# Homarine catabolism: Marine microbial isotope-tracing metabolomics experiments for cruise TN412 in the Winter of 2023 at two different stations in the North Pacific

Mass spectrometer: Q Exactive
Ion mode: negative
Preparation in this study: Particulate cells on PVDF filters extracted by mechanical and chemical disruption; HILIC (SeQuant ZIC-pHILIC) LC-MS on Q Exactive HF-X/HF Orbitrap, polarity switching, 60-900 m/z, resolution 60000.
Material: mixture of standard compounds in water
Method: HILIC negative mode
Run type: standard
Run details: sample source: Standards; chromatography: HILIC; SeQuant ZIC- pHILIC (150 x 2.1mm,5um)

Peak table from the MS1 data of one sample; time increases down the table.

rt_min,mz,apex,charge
18.82,95.024,1.3e5,-
18.82,97.040,1.1e5,-
18.82,113.035,5.8e4,-
18.84,61.115,1.7e5,-
18.84,271.901,5.9e4,-
18.84,261.913,5.4e4,-
18.84,179.941,4.7e4,-
18.85,326.876,5.3e4,-
18.87,119.024,5.4e4,-
18.88,264.911,4.7e4,-
18.90,250.922,4.7e4,2
18.91,68.013,4.4e5,-
18.91,65.013,4.2e5,-
18.91,132.056,3.4e5,-
18.91,92.024,3.2e5,-
18.91,145.051,2.9e5,-
18.91,136.051,2.6e5,-
18.91,148.051,2.5e5,-
18.91,82.029,2.4e5,-
18.91,122.035,2.4e5,-
18.91,121.051,2.0e5,-
18.91,163.062,2.0e5,-
18.91,120.056,1.8e5,-
18.91,123.055,1.7e5,-
18.91,110.035,1.7e5,-
18.91,150.066,1.5e5,-
18.91,157.051,1.1e5,-
18.91,186.078,6.5e4,-
18.93,89.013,5.0e4,-
19.04,131.035,1.9e5,-
19.04,139.930,5.3e4,-
19.05,138.931,2.1e5,-
19.05,260.861,1.1e5,-
19.07,78.958,2.1e5,-
19.07,233.907,7.1e4,-
19.07,196.922,5.3e4,-
19.07,300.854,5.1e4,-
19.07,278.872,5.0e4,-
19.07,318.852,4.9e4,-
19.10,204.911,6.8e4,-
19.12,167.927,5.5e4,-
19.13,146.920,5.0e4,-
19.15,61.017,3.2e5,-
19.15,61.005,6.2e4,-
19.16,81.045,2.9e5,-
19.16,158.007,2.0e5,-
19.18,61.027,6.4e4,-
19.18,151.039,5.2e4,-
19.19,187.062,2.9e5,-
19.19,177.078,2.6e5,-
19.19,146.035,2.1e5,-
19.19,216.089,1.9e5,-
19.19,160.062,1.2e5,-
19.19,193.073,1.2e5,-
19.19,225.089,9.3e4,-
19.19,176.082,8.3e4,-
19.19,159.030,7.1e4,-
19.19,135.038,5.5e4,-
19.19,255.100,5.4e4,-
19.19,149.083,5.1e4,-
19.21,189.078,3.3e5,-
19.21,99.019,2.6e5,-
19.21,166.062,1.9e5,-
19.21,164.082,1.2e5,-
19.21,98.035,1.0e5,-
19.21,199.062,9.3e4,-
19.21,212.132,4.7e4,-
19.22,147.067,4.2e5,-
19.22,162.067,4.0e5,-
19.22,111.055,3.8e5,-
19.22,97.040,3.7e5,-
19.22,125.035,3.4e5,-
19.22,144.056,3.1e5,-
19.22,133.040,2.8e5,-
19.22,137.035,2.8e5,-
19.22,160.051,2.7e5,-
19.22,161.046,2.3e5,-
19.22,94.029,2.0e5,-
19.22,152.046,1.9e5,-
19.22,123.019,1.7e5,-
19.22,150.030,1.7e5,-
19.22,139.050,1.5e5,-
19.22,142.040,1.4e5,-
19.22,138.030,1.3e5,-
19.22,204.089,1.3e5,-
19.22,151.050,1.2e5,-
19.22,244.084,8.6e4,-
19.22,219.088,8.5e4,-
19.22,203.057,7.4e4,-
19.22,188.094,6.9e4,-
19.22,153.030,6.4e4,-
19.22,229.084,5.5e4,-
19.22,155.045,5.0e4,-
19.22,102.055,4.8e4,-
19.24,173.046,2.2e5,-
19.24,173.083,2.1e5,-
19.24,117.020,1.4e5,-
19.24,210.078,1.3e5,-
19.24,191.093,1.1e5,-
19.24,143.107,1.1e5,-
19.24,162.078,1.0e5,-
19.24,155.036,9.3e4,-
19.24,196.062,9.0e4,-
19.24,119.035,8.6e4,-
19.24,211.074,5.6e4,-
19.24,146.046,5.3e4,-
19.26,175.062,4.8e5,-
19.26,186.078,3.3e5,1
19.26,138.066,3.1e5,-
19.26,146.071,2.5e5,-
19.26,96.056,2.2e5,-
19.26,190.073,2.1e5,-
19.26,108.056,2.0e5,-
19.26,120.019,1.9e5,-
19.26,134.071,1.8e5,-
19.26,110.043,1.6e5,-
19.26,165.077,1.4e5,-
19.26,158.046,1.3e5,-
19.26,205.073,1.2e5,-
19.26,137.071,9.1e4,-
19.26,232.084,8.5e4,-
19.26,185.046,7.9e4,-
19.26,199.074,7.4e4,-
19.26,213.089,7.1e4,-
19.26,168.041,5.7e4,-
19.26,220.084,5.6e4,-
19.26,93.019,5.5e4,-
19.26,99.055,5.2e4,-
19.26,239.105,5.1e4,-
19.26,139.062,4.8e4,-
19.27,171.067,4.6e5,1
19.27,89.013,2.7e5,-
19.27,198.078,1.7e5,-
19.27,228.089,1.4e5,-
19.27,191.057,1.3e5,-
19.27,147.030,1.1e5,-
19.27,200.057,9.1e4,-
19.27,122.071,7.7e4,-
19.29,113.035,1.9e5,-
19.29,97.003,8.1e4,-
19.29,172.051,7.8e4,-
19.29,85.003,5.8e4,-
19.29,127.014,5.0e4,-
19.29,149.071,4.9e4,-
19.32,67.029,2.9e5,-
19.32,172.062,2.8e5,-
19.32,84.019,2.2e5,-
19.32,184.062,2.2e5,-
19.32,202.073,2.1e5,-
19.32,174.067,1.8e5,-
19.32,201.078,1.8e5,-
19.32,127.050,1.6e5,-
19.32,185.083,1.6e5,-
19.32,188.057,1.5e5,-
19.32,179.057,1.3e5,-
19.32,156.056,1.3e5,-
19.32,203.093,1.2e5,-
19.32,117.045,1.2e5,-
19.32,169.051,1.1e5,-
19.32,200.094,1.1e5,-
19.32,143.035,1.1e5,-
19.32,180.077,9.9e4,-
19.32,135.019,9.9e4,-
19.32,158.035,9.5e4,-
19.32,176.057,9.4e4,-
19.32,118.004,7.5e4,-
19.32,162.030,7.0e4,-
19.32,230.105,7.0e4,-
19.32,144.019,6.5e4,-
19.32,123.067,6.4e4,-
19.32,192.077,6.4e4,-
19.32,241.084,6.3e4,-
19.32,240.089,6.2e4,-
19.32,64.005,6.2e4,-
19.32,153.066,6.0e4,-
19.32,164.057,5.9e4,-
19.32,119.048,5.9e4,-
19.32,112.051,5.4e4,-
19.32,103.029,5.0e4,-
19.32,176.065,4.7e4,-
19.33,149.046,4.0e5,-
19.33,116.024,3.2e5,-
19.33,119.060,1.6e5,-
19.33,178.062,1.4e5,-
19.33,174.078,1.0e5,-
19.33,158.072,8.8e4,-
19.35,124.051,4.7e5,-
19.35,98.024,3.4e5,-
19.35,69.008,2.8e5,-
19.35,111.019,2.6e5,-
19.35,164.046,2.1e5,-
19.35,140.046,2.0e5,-
19.35,96.008,2.0e5,-
19.35,135.055,1.9e5,-
19.35,137.046,1.5e5,-
19.35,135.030,1.4e5,-
19.35,79.029,1.3e5,-
19.35,141.030,9.0e4,-
19.35,93.045,8.5e4,-
19.35,177.041,7.9e4,-
19.35,123.030,7.3e4,-
19.35,96.019,6.4e4,-
19.35,125.071,6.0e4,-
19.35,167.057,6.0e4,-
19.36,65.997,4.7e5,-
19.36,76.987,3.8e5,-
19.36,61.001,2.7e5,-
19.36,114.019,1.5e5,-
19.36,73.016,1.1e5,-
19.36,84.044,7.9e4,-
19.36,110.037,4.7e4,-
19.40,61.017,2.5e5,-
19.40,263.912,6.8e4,-
19.41,116.034,6.3e4,-
19.41,95.979,5.6e4,-
19.43,61.017,1.6e5,-
19.44,151.062,1.1e5,-
19.44,94.040,8.4e4,-
19.44,129.030,6.7e4,-
19.44,190.062,5.6e4,-
19.44,271.901,4.9e4,-
19.46,119.024,2.6e5,-
19.46,117.020,8.5e4,-
19.46,207.088,7.6e4,-
19.47,115.029,1.1e5,-
19.47,112.985,7.6e4,-
19.47,215.094,6.4e4,-
19.47,206.068,5.6e4,-
19.47,217.073,5.4e4,-
19.47,131.060,5.3e4,-
19.47,153.030,5.1e4,-
19.49,174.941,1.4e5,-
19.49,149.035,7.0e4,-
19.49,108.044,5.7e4,-
19.49,249.970,5.5e4,-
19.49,237.089,5.2e4,-
19.50,104.024,1.4e5,-
19.50,121.059,5.1e4,-
19.50,168.077,5.1e4,-
19.52,193.973,5.7e4,-
19.54,94.004,1.2e5,-
19.55,264.413,4.8e4,-
19.57,61.001,4.1e5,-
19.57,119.024,2.5e5,-
19.57,100.039,1.3e5,-
19.57,76.003,1.1e5,-
19.57,112.039,1.1e5,-
19.57,126.030,1.1e5,-
19.57,115.014,8.6e4,-
19.57,137.054,6.8e4,-
19.58,86.024,4.1e5,-
19.60,161.083,1.6e5,-
19.60,135.067,1.4e5,-
19.60,84.027,1.1e5,-
19.60,183.067,1.1e5,-
19.60,154.061,9.7e4,-
19.60,116.034,8.2e4,-
19.60,132.019,8.2e4,-
19.60,243.100,8.1e4,-
19.60,85.040,7.8e4,-
19.60,115.050,6.3e4,-
19.60,141.066,6.0e4,-
19.60,178.073,5.4e4,-
19.60,124.059,5.3e4,-
19.63,61.002,1.7e5,-
19.71,121.029,1.1e5,-
19.74,61.036,7.5e4,-
19.83,156.056,1.2e5,-
19.85,90.009,4.5e5,-
19.85,171.067,3.6e5,-
19.85,119.024,2.4e5,-
19.85,189.078,2.3e5,-
19.85,190.073,1.5e5,-
19.85,119.060,1.5e5,-
19.85,174.067,1.3e5,-
19.85,200.094,9.4e4,-
19.85,117.045,8.4e4,-
19.85,158.072,6.5e4,-
19.85,121.059,5.4e4,-
19.85,215.010,4.8e4,-
19.85,211.074,4.7e4,-
19.85,131.043,4.7e4,-
19.86,318.887,5.0e4,-
19.86,178.915,4.6e4,-
19.88,61.017,3.5e5,-
19.89,116.927,4.8e5,-
19.89,91.021,1.9e5,-
19.89,61.027,9.1e4,-
19.89,117.928,8.4e4,-
19.89,347.882,5.3e4,-
19.91,184.007,5.3e4,-
19.92,61.002,1.9e5,-
19.95,61.027,6.1e4,-
19.95,162.030,5.4e4,-
19.97,149.035,6.1e4,-
19.97,176.082,5.7e4,-
19.97,207.088,5.7e4,-
19.98,76.987,4.4e5,-
19.98,146.035,2.0e5,-
19.98,137.035,1.8e5,-
19.98,146.071,1.8e5,-
19.98,135.055,1.6e5,-
19.98,126.030,1.1e5,-
19.98,117.020,9.9e4,-
19.98,172.051,6.1e4,-
19.98,146.046,5.9e4,-
19.98,188.094,5.3e4,-
19.98,229.084,5.2e4,-
19.98,218.068,5.2e4,-
19.98,116.034,5.0e4,-
19.98,239.105,5.0e4,-
19.98,92.013,4.8e4,-
20.00,95.024,4.6e5,-
20.00,107.037,8.4e4,-
20.02,115.014,8.0e4,-
20.02,199.073,4.9e4,-
20.03,61.115,1.5e5,-
20.03,141.066,5.1e4,-
20.09,271.901,6.4e4,-
20.14,144.056,1.9e5,-
20.14,123.019,1.4e5,-
20.14,133.059,1.3e5,-
20.14,117.020,9.0e4,-
20.14,152.082,5.3e4,-
20.14,220.084,5.0e4,-
20.15,116.927,4.8e5,-
20.15,214.081,1.4e5,-
20.19,162.030,6.3e4,-
20.19,132.039,6.0e4,-
20.19,229.084,5.5e4,-
20.19,178.073,5.2e4,-
20.19,189.041,5.1e4,-
20.19,241.085,5.0e4,-
20.19,211.074,5.0e4,-
20.19,96.044,4.9e4,-
20.20,108.019,3.4e5,-
20.20,187.062,2.2e5,-
20.20,166.062,1.7e5,-
20.20,140.046,1.5e5,-
20.20,94.004,1.4e5,-
20.20,135.030,1.2e5,-
20.20,151.062,1.0e5,-
20.20,179.057,8.8e4,-
20.20,169.051,7.4e4,-
20.20,141.030,6.2e4,-
20.20,199.073,6.1e4,-
20.20,141.066,6.0e4,-
20.20,119.035,6.0e4,-
20.20,190.062,5.9e4,-
20.20,177.041,5.5e4,-
20.20,153.030,5.1e4,-
20.20,156.041,4.8e4,-
20.20,131.043,4.8e4,-
20.20,135.038,4.8e4,-
20.20,123.067,4.7e4,-
20.22,65.997,4.3e5,-
20.22,111.019,2.2e5,-
20.22,98.035,1.5e5,-
20.22,84.027,8.9e4,-
20.22,97.003,6.5e4,-
20.23,87.044,2.4e5,-
20.23,61.005,4.7e4,-
20.26,272.401,5.3e4,-
20.28,166.952,6.1e4,-
20.29,61.036,8.0e4,-
20.29,272.925,6.4e4,-
20.29,261.913,5.0e4,-
20.31,137.940,1.7e5,-
20.31,61.027,7.1e4,-
20.32,61.002,1.6e5,-
20.37,95.979,4.6e4,-
20.39,61.018,2.0e5,-
20.39,61.998,1.0e5,-
20.43,240.089,5.8e4,-
20.46,96.032,6.6e4,-
20.48,61.017,3.3e5,-
20.48,176.082,9.1e4,-
20.48,215.094,6.7e4,-
20.48,137.071,5.0e4,-
20.49,149.046,4.9e5,-
20.49,147.067,4.8e5,-
20.49,69.008,4.0e5,-
20.49,138.066,3.9e5,-
20.49,67.029,3.8e5,-
20.49,116.024,3.8e5,-
20.49,99.019,3.8e5,-
20.49,111.019,3.6e5,-
20.49,161.046,3.5e5,-
20.49,146.071,3.0e5,-
20.49,144.056,3.0e5,-
20.49,96.008,2.8e5,-
20.49,113.035,2.6e5,-
20.49,164.046,2.6e5,-
20.49,172.062,2.5e5,-
20.49,202.073,2.5e5,-
20.49,108.056,2.5e5,-
20.49,134.071,2.4e5,-
20.49,190.073,2.3e5,-
20.49,173.083,2.1e5,-
20.49,94.004,2.0e5,-
